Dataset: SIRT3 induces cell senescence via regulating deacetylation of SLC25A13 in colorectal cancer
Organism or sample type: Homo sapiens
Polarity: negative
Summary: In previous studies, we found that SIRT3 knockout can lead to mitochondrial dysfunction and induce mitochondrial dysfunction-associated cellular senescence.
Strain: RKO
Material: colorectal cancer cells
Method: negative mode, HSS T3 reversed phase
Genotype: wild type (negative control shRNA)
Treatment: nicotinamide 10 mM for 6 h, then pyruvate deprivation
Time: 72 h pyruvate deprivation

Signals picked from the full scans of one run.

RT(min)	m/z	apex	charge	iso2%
2.74	364.0541	1.3e6	-	-
2.74	197.8063	1.2e6	-	-
2.74	195.8092	8.4e5	-	-
2.74	168.0648	7.3e5	-	-
2.74	430.0362	5.3e5	-	-
2.74	205.8382	3.2e5	-	-
2.74	809.5814	1.8e5	-	-
2.74	150.0542	1.8e5	-	-
2.74	651.1751	1.7e5	-	-
2.75	127.0130	1.3e6	-	-
2.75	384.0310	1.3e6	1	-
2.75	199.8034	5.2e5	-	-
2.75	461.9738	4.8e5	-	-
2.75	463.9741	2.4e5	-	-
2.75	460.9650	2.1e5	-	-
2.75	352.8524	2.0e5	-	-
2.75	567.0503	1.8e5	-	-
2.75	131.0694	1.8e5	-	-
2.75	224.9199	1.7e5	-	-
2.75	659.4859	1.6e5	-	-
2.75	815.5597	1.5e5	-	-
2.75	496.9428	1.5e5	-	-
2.77	420.0077	4.8e5	-	-
2.77	277.8595	2.9e5	-	-
2.77	378.0439	2.5e5	-	-
2.77	692.5475	1.5e5	-	-
2.77	194.9226	1.5e5	-	-
2.77	512.0208	1.5e5	-	-
2.79	134.0453	1.6e6	-	-
2.79	705.9967	5.7e5	1	-
2.79	814.0557	4.8e5	2	-
2.79	447.0264	4.2e5	-	-
2.79	510.5166	4.2e5	-	-
2.79	747.0884	3.3e5	-	-
2.79	279.8567	2.7e5	-	-
2.79	452.0444	2.4e5	-	-
2.79	825.0465	1.8e5	2	-
2.79	474.0258	1.7e5	-	-
2.80	725.1057	1.4e6	1	-
2.80	241.8828	3.1e5	-	-
